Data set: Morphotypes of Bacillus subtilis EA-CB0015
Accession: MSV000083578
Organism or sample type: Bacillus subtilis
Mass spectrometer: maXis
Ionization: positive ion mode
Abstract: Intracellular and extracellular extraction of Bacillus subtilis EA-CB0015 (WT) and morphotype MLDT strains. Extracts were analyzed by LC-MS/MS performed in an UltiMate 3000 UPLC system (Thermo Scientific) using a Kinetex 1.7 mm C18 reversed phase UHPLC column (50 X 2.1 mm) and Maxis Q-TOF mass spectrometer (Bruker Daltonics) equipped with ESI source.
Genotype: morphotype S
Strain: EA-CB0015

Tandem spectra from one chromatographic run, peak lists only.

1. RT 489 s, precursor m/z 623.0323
623.0322 999
540.0056 992
558.0173 445
477.9891 434
475.9926 284
393.9686 281
455.9874 225
413.9784 206
415.9718 188
541.0103 152
331.9559 113
351.9603 88
289.9415 88
353.9545 86

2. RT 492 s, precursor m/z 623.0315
540.0073 999
623.0325 767
477.9906 382
558.0165 333
475.9944 231
393.9712 224
455.9887 208
413.9756 158
415.9704 147
331.9528 128
541.0047 109
351.9601 101
289.9431 69
353.9529 56

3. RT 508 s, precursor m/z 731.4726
195.0022 999
537.4883 152
176.9903 143
98.0628 62
538.4948 59
139.0421 58
239.2439 57
379.0257 53
267.1235 52
381.2836 49
485.0946 48
111.0406 47
297.1252 47
190.0118 45

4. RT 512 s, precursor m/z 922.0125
922.0009 999
753.4628 127
190.9022 92
308.1362 76
241.8717 73
497.1819 73
502.2726 70
241.9390 69
791.9979 69
440.8823 67
483.1025 66
239.0918 65
549.4953 63
231.9229 63

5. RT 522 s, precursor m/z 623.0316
540.0046 999
623.0328 782
477.9886 403
558.0163 276
475.9933 270
393.9682 267
455.9863 201
415.9735 152
413.9732 117
331.9542 116
541.0096 102
351.9583 91
289.9407 73
457.9806 71

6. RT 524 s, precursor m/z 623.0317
540.0052 999
623.0313 931
558.0150 442
477.9881 395
393.9712 289
475.9921 272
455.9873 215
413.9775 168
415.9720 145
541.0068 131
331.9528 114
351.9594 109
457.9850 74
333.9479 71

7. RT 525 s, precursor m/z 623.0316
540.0062 999
623.0325 827
477.9882 432
558.0163 361
393.9707 310
455.9860 227
475.9920 211
415.9714 172
413.9755 141
331.9530 127
541.0077 126
289.9422 115
457.9820 92
351.9602 88

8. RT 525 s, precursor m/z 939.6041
939.5997 999
937.5803 157
472.2437 96
581.2268 96
528.2887 78
537.5001 77
493.1735 74
199.9831 71
236.2454 68
247.1630 67
416.1956 67
149.0466 66
260.9239 65
425.2210 65

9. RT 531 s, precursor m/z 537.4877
309.1031 999
365.1667 864
253.0419 805
282.2780 411
366.1682 270
310.1068 220
254.0456 157
283.2780 123
421.2315 114
499.2697 99
95.0875 94
367.2015 76
299.3000 74
371.1565 73

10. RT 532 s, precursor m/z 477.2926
253.0412 999
309.1030 390
365.1633 238
254.0466 184
147.1162 127
310.1071 91
366.1732 55
271.0545 50
327.1100 40

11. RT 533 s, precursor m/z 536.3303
253.0405 999
365.1653 886
309.1035 872
282.2775 367
310.1067 163
421.2264 142
366.1692 138
254.0474 121
327.1095 81
147.1206 71
281.2990 53
271.0549 48
499.2736 46
299.3089 41

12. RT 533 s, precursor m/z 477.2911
253.0432 999
309.1022 437
365.1629 251
271.0495 109
221.0795 96
367.1762 74
207.1435 69
147.1157 69
310.1100 68
285.1812 63
383.1769 62
253.0900 54
328.1173 50
254.0496 48

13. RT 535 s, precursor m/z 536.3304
309.1049 999
253.0408 893
365.1668 712
282.2825 663
299.3017 222
421.2279 215
283.2798 161
366.1691 157
281.3009 150
254.0453 130
309.0719 122
310.1030 119
123.0424 93
318.7860 79

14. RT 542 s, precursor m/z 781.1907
781.1893 999
355.0688 353
356.0656 304
299.0597 253
223.0589 229
357.0661 174
285.0018 159
358.0652 150
300.0613 125
301.0533 120
371.1016 109
537.4839 107
373.0983 100
286.0030 88

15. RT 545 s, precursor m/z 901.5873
901.5865 999
645.3523 136
659.3563 54
631.3265 52
646.3461 38
195.0026 34
299.2575 30
537.4971 27
300.2659 26
538.4897 21
314.2780 21
647.3554 16
660.3652 15
413.0610 13

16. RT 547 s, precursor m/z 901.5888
901.5852 999
645.3503 98
659.3734 86
145.0463 68
405.1328 68
194.9990 51
646.3461 40
731.5086 39
148.0679 37
211.0911 37
313.2051 37
308.8377 36
313.2775 36
269.1203 34

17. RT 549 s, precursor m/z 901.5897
901.5876 999
645.3464 129
659.3589 66
646.3519 57
313.2733 41
299.2580 33
314.2784 32
538.4888 18
631.3513 18
237.1480 18
645.2897 16
153.0887 16
195.0028 16
646.2932 15

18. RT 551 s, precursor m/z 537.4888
282.2750 999
365.1658 283
254.0452 261
309.1108 228
281.2914 180
283.2849 166
408.7816 163
381.7935 140
299.3064 137
499.2702 106
365.1276 98
112.1232 87
253.0371 83
336.7974 82

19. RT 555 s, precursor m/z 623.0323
540.0080 999
623.0345 911
477.9896 411
558.0193 360
475.9928 316
393.9707 306
455.9867 222
415.9719 192
331.9539 165
413.9770 130
541.0088 122
351.9597 118
457.9888 102
289.9440 88

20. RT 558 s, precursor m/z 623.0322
540.0044 999
623.0307 930
477.9886 397
558.0145 355
393.9691 237
475.9922 235
413.9743 186
415.9690 179
455.9875 162
331.9514 154
541.0094 122
289.9449 100
559.0149 75
351.9583 74

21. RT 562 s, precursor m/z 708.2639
667.2417 999
669.2302 511
668.2308 377
651.2100 173
671.2413 120
537.4848 119
251.1256 110
653.2102 110
317.0396 96
539.4934 86
670.2415 85
417.1166 80
706.3097 80
495.2535 79

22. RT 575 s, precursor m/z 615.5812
615.5739 999
451.2014 56
153.0481 49
298.0750 40
220.8828 39
219.8864 37
253.1149 36
254.1209 36
147.0347 34
250.1768 34
339.1307 33

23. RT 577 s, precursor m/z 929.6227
929.6238 999
645.3427 181
299.2591 50
646.3444 41
647.3477 36
383.1448 36
311.1450 30
341.3035 30
327.2922 29
190.9129 28
342.3120 28
425.2102 28
251.1579 28
571.4579 28

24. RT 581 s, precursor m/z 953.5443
563.2273 999
619.2963 607
675.3510 381
163.1126 329
731.4235 321
564.2327 311
415.1765 263
620.2957 200
676.3630 182
149.0571 152
732.4194 129
205.1248 100
471.2395 95
416.1752 88

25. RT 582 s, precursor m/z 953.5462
563.2268 999
619.2914 487
163.1114 360
675.3505 359
564.2363 320
107.0508 257
205.1222 190
731.4105 170
415.1721 153
732.4193 116
620.3055 101
621.3044 97
733.4174 95
471.2395 90

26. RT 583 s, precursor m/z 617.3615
615.5773 999
539.9962 91
219.1746 87
338.1219 85
259.1666 84
321.1258 46
477.9905 42
277.9853 41
302.8449 41
366.1858 39
132.9899 38
319.1414 37
125.9879 35
134.1025 35

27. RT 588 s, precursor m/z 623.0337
540.0045 999
623.0316 883
477.9884 479
558.0160 455
393.9702 334
475.9924 290
455.9843 248
415.9729 235
413.9783 221
331.9547 183
541.0110 155
478.9873 114
351.9594 112
329.9589 100

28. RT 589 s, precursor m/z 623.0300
623.0322 999
540.0051 997
558.0200 551
477.9875 498
455.9859 395
393.9707 368
475.9942 351
413.9747 247
541.0148 148
331.9484 140
289.9432 126
351.9629 120
415.9641 108
478.9738 103

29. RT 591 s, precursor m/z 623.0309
540.0015 999
623.0334 787
477.9860 343
558.0145 309
475.9974 299
393.9684 274
455.9831 261
413.9808 195
331.9496 153
351.9561 150
415.9681 132
289.9427 79
287.9425 75
541.0118 62

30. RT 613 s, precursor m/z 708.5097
495.2648 999
551.3247 754
607.3918 738
663.4545 481
552.3304 327
608.4004 310
496.2651 227
439.2051 198
609.3987 174
664.4491 116
553.3362 92
497.2727 68
440.2133 54
665.4631 48

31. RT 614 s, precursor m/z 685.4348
685.4338 999

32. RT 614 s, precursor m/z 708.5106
551.3267 999
495.2638 968
607.3903 822
663.4543 476
552.3307 413
608.3943 341
496.2669 277
664.4572 237
439.2053 186
609.3971 92
553.3326 70
497.2715 66
440.2064 48
665.4605 43

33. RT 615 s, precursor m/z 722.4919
685.4336 999
495.2634 411
551.3273 395
607.3911 290
552.3287 150
496.2668 129
608.3923 117
663.4561 113
439.2031 88
664.4545 64
686.4327 63

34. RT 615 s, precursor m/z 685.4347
685.4341 999

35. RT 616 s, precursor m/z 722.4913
685.4344 999
495.2643 436
551.3279 408
607.3898 290
552.3320 132
663.4511 125
608.3942 112
496.2668 110
439.2003 107
664.4581 61
686.4347 52

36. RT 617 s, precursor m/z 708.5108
495.2634 999
551.3267 835
607.3897 651
663.4527 343
552.3300 342
496.2665 316
608.3929 250
439.2025 202
664.4558 160
553.3325 73
497.2691 60
609.3921 56
440.2029 46
665.4585 40

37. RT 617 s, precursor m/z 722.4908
685.4345 999
495.2632 372
551.3270 325
607.3905 258
552.3314 131
663.4503 121
496.2669 114
608.3939 104
439.2040 97
686.4398 64
664.4578 59

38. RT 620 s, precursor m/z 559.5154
559.5131 999
123.0801 80
204.9839 70
519.0588 67
162.9957 66
195.9697 63
337.1267 63
525.4072 62
265.1071 61
557.4171 61
104.9865 60
355.1465 60
363.1576 59
223.0958 58

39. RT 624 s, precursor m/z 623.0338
540.0038 999
623.0290 724
558.0168 455
475.9931 367
477.9928 308
455.9948 302
393.9630 273
415.9667 173
541.0035 168
413.9665 161
204.9786 142
332.9575 138
560.5203 138
349.9627 132

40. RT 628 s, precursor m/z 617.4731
559.5164 999
560.5208 346
615.5768 253
132.9861 49
561.5151 49
197.0748 46
241.0095 45
450.8126 44
451.2267 43
205.0524 42
333.0357 41
582.5972 41
299.1888 39
309.0917 39

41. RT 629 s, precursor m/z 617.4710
559.5159 999
560.5275 183
615.5789 172
559.4484 109
184.9774 91
353.1622 79
382.2287 70
218.9179 58
351.1634 58
333.1955 58
319.1539 55
415.0204 55
615.5047 55
199.9655 53

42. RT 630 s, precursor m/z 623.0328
540.0056 999
623.0374 887
558.0097 408
477.9751 352
393.9656 255
329.9598 232
289.9453 222
475.9874 207
331.9547 172
455.9862 166
351.9596 149
184.8954 143
248.9851 129
292.9237 117

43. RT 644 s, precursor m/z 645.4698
577.4853 999
578.4808 467
579.4839 157
299.2630 91
580.4926 83
313.1402 75
233.0241 70
645.4666 70
535.0367 61
357.1569 60
475.3220 60
323.1411 59
359.9518 57
643.5278 57

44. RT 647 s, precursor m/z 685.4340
685.4410 999
683.4440 84
181.0856 58
122.0957 57
622.2615 53
410.9725 50
171.0265 50
591.3832 47
216.9822 46
233.1616 46
331.0579 46
263.0789 45
395.2543 45
437.8948 45

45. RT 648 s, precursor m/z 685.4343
685.4387 999
209.0801 105
311.2704 55
469.1960 52
254.1460 48
235.1326 47
417.3604 46
428.9997 46
423.2354 45
268.1310 45
319.1975 44
611.5552 44
123.0410 44
121.0278 43

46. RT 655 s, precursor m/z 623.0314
540.0009 999
623.0382 841
393.9673 292
477.9833 291
475.9913 268
334.9501 205
455.9810 205
558.0112 184
307.1494 181
541.0007 165
289.9404 158
197.0773 154
323.1564 154
216.9229 151

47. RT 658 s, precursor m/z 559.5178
559.5136 999
184.9821 69
135.0072 65
499.3572 58
443.0057 57
209.0750 55
496.3220 55
207.1342 52
218.9187 52
135.1189 51
211.0910 50
323.1688 49
165.0532 48
257.0309 48

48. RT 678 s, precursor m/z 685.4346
685.4407 999
176.0677 125
226.9521 119
236.1372 77
497.2826 70
624.9990 70
169.1291 65
107.9657 64
180.0070 64
264.0934 64
264.1301 63
273.0694 61
451.3806 58
177.0516 57

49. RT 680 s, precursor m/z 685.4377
685.4402 999
226.9507 189
158.9643 90
132.9856 88
291.1592 84
146.9992 76
132.1066 70
162.9759 69
217.0511 67
163.0755 66
279.1252 65
369.1436 64
174.9936 63
161.0121 62

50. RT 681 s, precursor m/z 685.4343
685.4363 999
123.0461 142
158.9642 135
519.2655 94
267.1195 81
295.1561 76
137.0582 63
310.1348 61
381.1929 61
181.0856 60
181.0550 58
393.1870 58
207.1057 58
123.0791 57

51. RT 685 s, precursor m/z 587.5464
587.5435 999
283.2786 67
306.1775 50
453.1978 50
150.9971 45
121.0977 44
295.1120 41
320.8308 41
189.0114 39
319.1575 39
133.0215 38
176.0624 38
184.9817 38
519.2618 38

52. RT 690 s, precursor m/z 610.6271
282.2776 999
310.3125 833
327.3372 310
283.2808 261
299.3030 236
281.2937 235
311.3142 205
309.3277 145
328.3421 98
565.5613 84
284.2892 56
144.9814 36
251.0913 34
549.5558 33

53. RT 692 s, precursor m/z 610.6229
282.2788 999
310.3069 724
327.3360 415
299.3041 386
281.2979 248
309.3278 204
283.2837 184
311.3110 183
565.5667 141
328.3383 120
300.3062 86
284.2849 47
566.5515 44
277.1496 38

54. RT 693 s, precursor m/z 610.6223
282.2793 999
310.3094 872
327.3336 475
299.3055 448
281.2917 401
311.3074 348
309.3226 207
565.5747 174
283.2802 137
328.3368 122
300.3091 97
566.5699 45
191.0299 43
310.2378 43

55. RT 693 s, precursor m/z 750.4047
709.3786 999
711.3781 447
710.3768 437
712.3766 220
226.9437 62
175.0359 62
305.0569 33
251.0926 31
160.0260 31
293.0201 31

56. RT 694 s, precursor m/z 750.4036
709.3760 999
710.3815 612
711.3818 596
712.3803 179
693.3481 42
750.4121 32

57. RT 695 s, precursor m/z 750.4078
709.3818 999
711.3815 425
710.3863 371
712.3914 124
693.3503 34

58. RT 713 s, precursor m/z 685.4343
685.4404 999
193.0724 71
158.9661 69
209.0769 67
218.0765 66
497.2306 63
308.1845 62
234.9944 54
119.0073 53
574.0626 52
333.1294 51
449.2322 51
372.1451 50
620.2289 48

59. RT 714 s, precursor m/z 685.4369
685.4348 999
158.9664 111
219.1289 72
323.1525 69
245.0406 68
179.1061 64
275.1434 63
285.9218 62
176.0713 61
501.2181 61
615.2848 58
239.0226 55
309.1822 55
101.0746 52

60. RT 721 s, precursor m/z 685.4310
685.4382 999
619.5392 290
620.5360 150
255.0890 87
104.9933 75
341.1547 75
683.6130 75
209.0730 72
176.0261 70
683.3181 70
165.0531 65
369.1585 64
211.0942 63
265.1039 63

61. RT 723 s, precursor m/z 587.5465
587.5464 999
226.9503 101
139.0690 77
121.0004 69
315.0703 69
216.9175 66
244.0230 62
123.0422 62
262.0861 57
313.1588 57
323.1513 55
208.8816 54
179.0962 53
269.0082 53

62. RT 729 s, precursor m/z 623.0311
540.0077 999
623.0260 714
477.9862 223
393.9771 187
558.0237 184
475.9962 169
413.9739 131
331.9586 120
455.9898 112
457.9905 95
539.9385 87
541.0050 87
351.9610 81
290.9203 74

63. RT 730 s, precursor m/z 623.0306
540.0036 999
623.0286 908
477.9855 644
558.0187 355
393.9640 325
541.0093 312
415.9691 278
475.9903 277
455.9818 259
289.9426 215
413.9748 188
331.9510 183
216.9254 178
351.9552 174

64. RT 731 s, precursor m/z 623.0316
540.0059 999
623.0287 630
477.9913 344
558.0220 267
393.9679 245
475.9882 206
331.9542 170
415.9728 165
226.9542 159
541.0163 133
455.9865 127
353.9547 125
216.9251 108
457.9778 98

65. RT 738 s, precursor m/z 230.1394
230.1382 999
124.0856 248
148.0871 221
107.0618 176
149.0840 171
189.1142 87
172.0877 61
150.0876 44
140.0591 33
125.0915 31
201.0866 27
190.0970 24
213.1140 24
125.0745 20

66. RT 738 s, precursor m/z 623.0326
540.0052 999
623.0322 806
477.9881 401
475.9932 308
558.0129 277
393.9686 215
455.9884 165
351.9585 143
413.9759 142
331.9558 134
415.9767 110
541.0020 91
457.9850 87
353.9539 82

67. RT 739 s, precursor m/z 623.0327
540.0039 999
623.0298 744
477.9863 400
558.0161 331
393.9714 254
475.9898 216
455.9836 201
413.9727 199
331.9498 153
415.9721 143
541.0100 108
351.9568 83
289.9347 68
288.9311 54

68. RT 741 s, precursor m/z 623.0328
540.0042 999
623.0308 973
477.9872 446
558.0145 358
475.9981 224
415.9738 223
393.9666 190
413.9763 185
455.9867 163
541.0035 154
331.9519 146
351.9586 106
373.9624 80
353.9546 75

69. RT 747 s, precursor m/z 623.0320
540.0047 999
623.0322 870
477.9881 403
558.0153 329
393.9694 231
475.9936 224
455.9862 195
415.9711 155
413.9734 146
541.0065 113
331.9524 94
351.9575 79
289.9408 66
353.9523 59

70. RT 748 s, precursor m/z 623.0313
540.0060 999
623.0311 862
477.9880 379
558.0178 365
475.9917 238
393.9699 228
455.9871 222
415.9717 178
413.9742 162
541.0083 124
331.9537 124
289.9431 81
351.9591 79
395.9677 72

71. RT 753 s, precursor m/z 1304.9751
701.9603 999
703.9625 499
683.9523 419
711.9600 218
681.9592 185
685.9495 153
702.9624 145
582.0215 123
704.9760 94
602.0234 86
637.9505 81
713.9565 69
622.0281 53
712.9644 53

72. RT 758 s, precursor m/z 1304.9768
701.9617 999
703.9606 500
683.9522 390
711.9594 232
681.9608 199
702.9608 189
582.0186 128
685.9511 112
713.9570 107
602.0206 86
704.9565 80
684.9574 74
663.9509 46
683.8872 42

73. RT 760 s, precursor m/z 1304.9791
701.9620 999
683.9504 382
703.9652 369
711.9631 222
702.9644 183
685.9562 137
582.0149 121
681.9545 100
684.9512 77
637.9404 63
704.9622 61
602.0228 58
713.9532 48
266.9139 42

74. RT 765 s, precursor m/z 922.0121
922.0173 999
622.0389 116
280.8925 97
178.9769 72
282.8860 59
251.8953 51
277.9086 48
304.9033 42
677.9852 42
303.9097 41
668.0272 39
177.9789 37
160.9664 34
227.7970 33

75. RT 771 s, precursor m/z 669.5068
622.0303 999
623.0283 145
602.0219 140
540.0109 86
621.9537 53
538.0035 48
624.0372 46
539.9597 45
583.0200 42
282.8805 38
293.0861 32
541.0257 32
558.0138 31
622.1553 31

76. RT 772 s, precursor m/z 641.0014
602.0205 999
512.6895 495
520.0409 380
543.0419 347
444.8847 338
412.8399 314
314.8688 309
601.9597 304
210.9177 300
280.9777 300
315.8169 295
261.9323 290
476.3138 290
149.9452 285

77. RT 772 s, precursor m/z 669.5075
622.0306 999
623.0273 177
602.0202 149
540.0070 103
407.7278 38
467.4659 37
541.0013 37
621.9493 35
582.0235 34
540.1578 31
289.9368 31
547.0778 30

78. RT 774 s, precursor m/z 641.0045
602.0175 999
622.0233 409
603.0270 401
582.0256 175
351.9630 125
601.9460 120
478.9798 103
601.8703 103
497.2218 101
520.1522 101
387.7792 99

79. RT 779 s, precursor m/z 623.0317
540.0065 999
623.0332 909
477.9896 404
558.0162 369
475.9922 255
455.9864 235
393.9696 222
413.9761 165
415.9715 161
541.0084 133
331.9524 121
351.9587 108
289.9442 82
457.9830 77

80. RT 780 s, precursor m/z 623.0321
540.0057 999
623.0327 897
477.9884 380
558.0162 313
393.9694 218
455.9864 211
475.9928 210
413.9762 136
415.9726 129
541.0085 121
331.9517 113
351.9605 91
457.9812 59
289.9422 57

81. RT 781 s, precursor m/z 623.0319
540.0062 999
623.0325 816
477.9895 433
558.0176 350
393.9698 266
475.9936 217
455.9869 206
413.9764 160
415.9705 134
331.9527 125
541.0108 118
351.9581 104
457.9814 78
289.9425 75

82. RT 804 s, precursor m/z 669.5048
622.0312 999
602.0242 230
623.0378 152
478.0016 75
539.9971 63
393.9658 62
294.9560 55
351.9532 54
551.9419 50
582.0362 49
413.9840 47
274.0640 45
586.7313 44
247.9378 42

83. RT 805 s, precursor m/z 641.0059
602.0195 999
603.0266 234
136.0640 118
440.9238 92
371.9677 72
599.1714 65

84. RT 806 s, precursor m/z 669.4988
622.0286 999
623.0332 238
602.0302 167
648.9672 94
415.9629 92
603.0308 71
638.9192 69
541.0209 63
278.0148 58
540.0044 58
331.9750 53
374.9541 53
477.9809 53

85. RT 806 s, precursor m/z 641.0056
602.0264 999
603.0220 150
582.0051 77
311.9477 69
309.9748 67
352.0207 66
457.8763 63
449.0145 61
637.9673 59
631.0016 57
99.9968 53
291.9804 52
621.5132 52

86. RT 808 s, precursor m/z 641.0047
602.0270 999
641.0071 245
540.0024 153
582.0211 125
457.0031 117
438.8915 116
603.0231 108
432.8013 103
511.8836 99
177.0527 95
637.9141 93
435.9613 91
332.9568 78
455.9873 76

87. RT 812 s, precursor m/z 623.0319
540.0057 999
623.0325 932
477.9893 434
558.0171 350
393.9699 235
475.9938 229
455.9887 193
415.9711 165
413.9776 139
331.9525 119
541.0089 111
351.9601 102
289.9433 68
457.9822 57

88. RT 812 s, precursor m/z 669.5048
622.0284 999
540.0002 270
602.0111 165
623.0201 160
558.0143 113
624.0483 78
479.8905 69
621.9516 62
288.9325 60
265.9981 59
455.9961 59
477.9837 56
309.9466 55
540.0591 55

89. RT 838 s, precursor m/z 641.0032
602.0236 999
603.0235 171
641.0031 152
622.0429 92
539.9978 81
518.0022 77
604.0349 71
393.8174 61
582.0237 58
455.9839 54
506.6734 53
125.9918 49
337.8734 49
387.9189 44

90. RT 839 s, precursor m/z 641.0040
602.0256 999
603.0267 219
641.0035 126
582.0057 113
185.9516 87
601.9188 58
583.0255 57
632.0075 54
594.8618 53
622.0450 52
564.9187 51

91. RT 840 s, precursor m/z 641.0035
602.0204 999
603.0243 265
538.0096 106
602.9443 67
540.1761 64
582.0066 64
583.0143 64
191.9585 60
186.9692 59
289.0049 59
511.1441 56
612.9980 51
625.1265 51

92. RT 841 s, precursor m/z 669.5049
622.0322 999
624.0353 211
623.0412 149
602.0239 142
540.0015 139
455.9820 103
621.9465 98
562.0259 73
301.9311 61
477.9923 60
579.8102 56
155.1518 54
122.9929 53
477.0031 53
